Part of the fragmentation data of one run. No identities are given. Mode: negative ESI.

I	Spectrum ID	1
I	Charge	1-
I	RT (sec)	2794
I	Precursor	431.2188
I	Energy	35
MZ | height
152.972 | 100
170.975 | 8
END

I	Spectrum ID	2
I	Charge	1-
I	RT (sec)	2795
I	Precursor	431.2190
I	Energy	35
MZ | height
152.989 | 100
171.022 | 9
END

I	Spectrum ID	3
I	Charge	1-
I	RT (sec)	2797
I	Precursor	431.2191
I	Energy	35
MZ | height
152.965 | 100
171.034 | 8
END

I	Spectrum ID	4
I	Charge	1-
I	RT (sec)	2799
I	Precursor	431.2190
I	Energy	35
MZ | height
152.969 | 100
171.076 | 9
END

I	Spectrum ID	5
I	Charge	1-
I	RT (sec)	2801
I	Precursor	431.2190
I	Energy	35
MZ | height
152.969 | 100
170.999 | 8
END

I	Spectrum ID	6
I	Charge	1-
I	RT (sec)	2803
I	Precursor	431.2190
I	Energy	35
MZ | height
153.014 | 100
171.089 | 9
END

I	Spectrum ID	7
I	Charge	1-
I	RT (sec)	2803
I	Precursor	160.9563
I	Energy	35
MZ | height
124.931 | 100
END

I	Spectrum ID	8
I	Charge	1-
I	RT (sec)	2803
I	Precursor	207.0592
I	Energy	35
MZ | height
74.070 | 39
173.074 | 100
189.072 | 7
END

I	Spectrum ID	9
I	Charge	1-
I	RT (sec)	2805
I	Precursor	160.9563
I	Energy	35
MZ | height
125.068 | 100
END

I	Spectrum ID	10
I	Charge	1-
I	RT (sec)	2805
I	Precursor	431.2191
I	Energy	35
MZ | height
152.966 | 100
171.071 | 9
END

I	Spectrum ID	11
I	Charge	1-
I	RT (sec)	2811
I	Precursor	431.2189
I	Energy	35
MZ | height
152.978 | 100
171.010 | 8
END

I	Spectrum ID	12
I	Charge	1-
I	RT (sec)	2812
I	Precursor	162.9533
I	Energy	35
MZ | height
125.030 | 100
127.046 | 99
END

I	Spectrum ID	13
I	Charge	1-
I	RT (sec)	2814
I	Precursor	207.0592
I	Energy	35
MZ | height
73.990 | 33
134.045 | 3
173.125 | 100
189.066 | 8
END

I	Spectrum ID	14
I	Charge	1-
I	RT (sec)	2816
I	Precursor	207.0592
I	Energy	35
MZ | height
74.066 | 38
134.109 | 3
173.066 | 100
189.083 | 8
END

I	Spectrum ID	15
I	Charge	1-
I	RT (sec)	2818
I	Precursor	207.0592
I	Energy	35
MZ | height
74.037 | 40
173.037 | 100
189.117 | 10
END

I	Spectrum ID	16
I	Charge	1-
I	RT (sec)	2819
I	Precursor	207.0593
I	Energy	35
MZ | height
74.066 | 43
173.063 | 100
189.120 | 11
END

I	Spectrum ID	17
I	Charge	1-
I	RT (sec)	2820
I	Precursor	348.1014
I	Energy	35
MZ | height
207.092 | 100
304.046 | 80
END

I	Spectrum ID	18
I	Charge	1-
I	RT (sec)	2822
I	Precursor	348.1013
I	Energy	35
MZ | height
207.067 | 100
304.065 | 84
END

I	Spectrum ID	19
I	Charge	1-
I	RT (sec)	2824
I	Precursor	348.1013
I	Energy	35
MZ | height
207.157 | 100
304.097 | 81
END

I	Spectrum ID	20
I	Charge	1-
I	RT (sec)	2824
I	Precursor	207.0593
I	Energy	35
MZ | height
73.980 | 43
173.088 | 100
189.080 | 9
END

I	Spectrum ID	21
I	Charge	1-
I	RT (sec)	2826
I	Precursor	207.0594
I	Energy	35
MZ | height
74.064 | 38
134.054 | 4
173.142 | 100
188.998 | 10
END

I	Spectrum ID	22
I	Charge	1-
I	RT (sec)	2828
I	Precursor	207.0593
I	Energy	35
MZ | height
74.072 | 34
173.110 | 100
189.109 | 7
END

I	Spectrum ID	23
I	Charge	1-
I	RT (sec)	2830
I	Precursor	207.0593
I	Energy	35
MZ | height
74.057 | 39
134.105 | 3
173.054 | 100
189.136 | 11
END

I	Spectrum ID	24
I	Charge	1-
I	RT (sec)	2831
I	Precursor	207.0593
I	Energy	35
MZ | height
74.012 | 43
134.099 | 4
173.070 | 100
189.019 | 12
END

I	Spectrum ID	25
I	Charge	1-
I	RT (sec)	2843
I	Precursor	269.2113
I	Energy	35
MZ | height
223.212 | 100
251.220 | 4
END

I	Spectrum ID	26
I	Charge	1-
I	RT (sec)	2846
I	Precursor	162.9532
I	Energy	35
MZ | height
125.003 | 100
127.026 | 92
END

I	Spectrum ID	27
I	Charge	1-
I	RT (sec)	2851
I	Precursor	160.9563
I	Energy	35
MZ | height
124.945 | 100
END

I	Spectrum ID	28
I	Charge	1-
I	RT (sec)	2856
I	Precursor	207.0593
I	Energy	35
MZ | height
73.993 | 35
173.109 | 100
189.198 | 9
END

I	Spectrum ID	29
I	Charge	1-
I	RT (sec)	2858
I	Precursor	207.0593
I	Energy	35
MZ | height
74.014 | 36
134.050 | 4
173.062 | 100
189.048 | 9
END

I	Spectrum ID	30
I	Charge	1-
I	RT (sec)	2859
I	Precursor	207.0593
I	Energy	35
MZ | height
74.015 | 53
134.158 | 4
173.031 | 100
189.143 | 9
END

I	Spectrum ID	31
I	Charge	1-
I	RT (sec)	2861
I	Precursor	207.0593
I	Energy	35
MZ | height
74.066 | 35
173.059 | 100
188.993 | 8
END

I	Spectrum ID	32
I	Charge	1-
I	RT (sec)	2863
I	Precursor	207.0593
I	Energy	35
MZ | height
73.994 | 40
173.052 | 100
189.124 | 10
END

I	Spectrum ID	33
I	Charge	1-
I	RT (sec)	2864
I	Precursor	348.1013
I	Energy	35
MZ | height
207.063 | 100
304.029 | 84
END

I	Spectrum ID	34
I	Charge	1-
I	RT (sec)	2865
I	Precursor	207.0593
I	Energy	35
MZ | height
74.042 | 43
173.090 | 100
189.106 | 9
END

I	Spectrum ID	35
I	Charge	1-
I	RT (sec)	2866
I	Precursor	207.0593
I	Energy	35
MZ | height
73.995 | 35
83.946 | 4
172.990 | 100
189.156 | 9
END

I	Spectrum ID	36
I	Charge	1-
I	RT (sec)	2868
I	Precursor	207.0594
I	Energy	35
MZ | height
73.995 | 41
173.135 | 100
189.068 | 9
END

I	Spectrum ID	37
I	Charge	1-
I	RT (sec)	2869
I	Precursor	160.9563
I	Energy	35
MZ | height
125.046 | 100
END

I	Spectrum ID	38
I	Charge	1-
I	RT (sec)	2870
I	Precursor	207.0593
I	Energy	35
MZ | height
74.051 | 39
173.110 | 100
189.107 | 9
END

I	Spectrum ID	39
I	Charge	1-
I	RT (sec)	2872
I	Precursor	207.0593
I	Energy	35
MZ | height
72.042 | 3
74.003 | 44
173.053 | 100
188.982 | 8
END

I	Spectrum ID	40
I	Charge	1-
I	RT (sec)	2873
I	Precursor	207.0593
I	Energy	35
MZ | height
73.964 | 38
173.048 | 100
189.090 | 9
END

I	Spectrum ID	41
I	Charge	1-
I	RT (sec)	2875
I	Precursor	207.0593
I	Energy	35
MZ | height
74.077 | 36
84.049 | 3
173.137 | 100
189.132 | 9
END

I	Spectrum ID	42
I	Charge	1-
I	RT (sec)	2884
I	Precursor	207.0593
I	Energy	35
MZ | height
74.065 | 37
173.071 | 100
189.101 | 10
END

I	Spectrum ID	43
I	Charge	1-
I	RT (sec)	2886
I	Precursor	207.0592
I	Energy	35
MZ | height
74.086 | 40
134.155 | 4
173.122 | 100
189.108 | 10
END

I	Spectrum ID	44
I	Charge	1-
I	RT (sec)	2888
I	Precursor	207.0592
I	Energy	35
MZ | height
74.015 | 37
134.104 | 3
173.115 | 100
189.056 | 10
END

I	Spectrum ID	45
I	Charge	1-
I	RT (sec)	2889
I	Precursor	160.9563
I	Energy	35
MZ | height
124.956 | 100
END

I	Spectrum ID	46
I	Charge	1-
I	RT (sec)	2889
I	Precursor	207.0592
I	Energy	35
MZ | height
74.000 | 37
134.164 | 4
173.135 | 100
189.025 | 10
END

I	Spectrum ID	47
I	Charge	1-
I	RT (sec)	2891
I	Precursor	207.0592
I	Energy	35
MZ | height
74.000 | 43
84.065 | 3
134.058 | 4
173.083 | 100
189.100 | 9
END

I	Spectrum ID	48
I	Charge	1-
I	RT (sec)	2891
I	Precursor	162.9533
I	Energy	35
MZ | height
124.980 | 98
127.015 | 100
END

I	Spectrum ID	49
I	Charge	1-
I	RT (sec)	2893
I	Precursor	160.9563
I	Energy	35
MZ | height
124.972 | 100
END

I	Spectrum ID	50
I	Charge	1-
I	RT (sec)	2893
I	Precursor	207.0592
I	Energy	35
MZ | height
74.096 | 38
173.070 | 100
189.078 | 8
END

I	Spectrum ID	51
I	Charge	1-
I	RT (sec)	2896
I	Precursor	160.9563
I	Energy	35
MZ | height
125.006 | 100
END

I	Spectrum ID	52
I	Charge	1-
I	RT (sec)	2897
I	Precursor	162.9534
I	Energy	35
MZ | height
125.100 | 96
126.111 | 4
127.039 | 100
END

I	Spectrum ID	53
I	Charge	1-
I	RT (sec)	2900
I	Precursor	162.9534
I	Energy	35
MZ | height
125.068 | 70
127.021 | 100
END

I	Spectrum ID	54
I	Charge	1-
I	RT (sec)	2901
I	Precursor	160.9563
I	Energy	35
MZ | height
125.049 | 100
END

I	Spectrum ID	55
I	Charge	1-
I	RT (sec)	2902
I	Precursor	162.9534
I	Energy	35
MZ | height
125.028 | 100
126.077 | 4
127.081 | 84
END

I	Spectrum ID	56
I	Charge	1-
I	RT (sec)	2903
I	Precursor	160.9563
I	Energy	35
MZ | height
124.997 | 100
END

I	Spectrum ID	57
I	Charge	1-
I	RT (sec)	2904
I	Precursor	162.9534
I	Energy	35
MZ | height
119.100 | 7
125.105 | 92
126.999 | 100
END

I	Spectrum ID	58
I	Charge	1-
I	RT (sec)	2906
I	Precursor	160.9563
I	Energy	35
MZ | height
124.971 | 100
END

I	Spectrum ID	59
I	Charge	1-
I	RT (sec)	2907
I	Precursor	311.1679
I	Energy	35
MZ | height
170.058 | 4
183.009 | 100
184.146 | 5
196.997 | 6
247.254 | 4
END

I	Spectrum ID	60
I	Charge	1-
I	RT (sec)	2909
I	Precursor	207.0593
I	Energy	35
MZ | height
74.047 | 41
173.051 | 100
189.120 | 10
END

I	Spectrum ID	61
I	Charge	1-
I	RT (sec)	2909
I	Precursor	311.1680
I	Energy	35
MZ | height
170.180 | 4
183.065 | 100
184.132 | 5
197.093 | 5
247.226 | 4
END

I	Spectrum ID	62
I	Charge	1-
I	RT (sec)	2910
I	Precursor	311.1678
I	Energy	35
MZ | height
170.062 | 4
183.067 | 100
184.052 | 5
197.076 | 5
247.213 | 3
END

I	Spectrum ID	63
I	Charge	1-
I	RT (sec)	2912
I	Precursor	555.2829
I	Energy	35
MZ | height
165.017 | 8
207.081 | 11
225.095 | 100
243.077 | 13
255.205 | 21
299.062 | 44
317.141 | 3
END

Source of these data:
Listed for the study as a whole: Jatropha curcas, blank sample
Mass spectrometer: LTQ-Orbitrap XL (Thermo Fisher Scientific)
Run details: organism: Jatropha curcas; tissue: fruit; dev stage: stage 1 (female flower-buds); isolate: KDRI2022_SE15_JC0001
Title: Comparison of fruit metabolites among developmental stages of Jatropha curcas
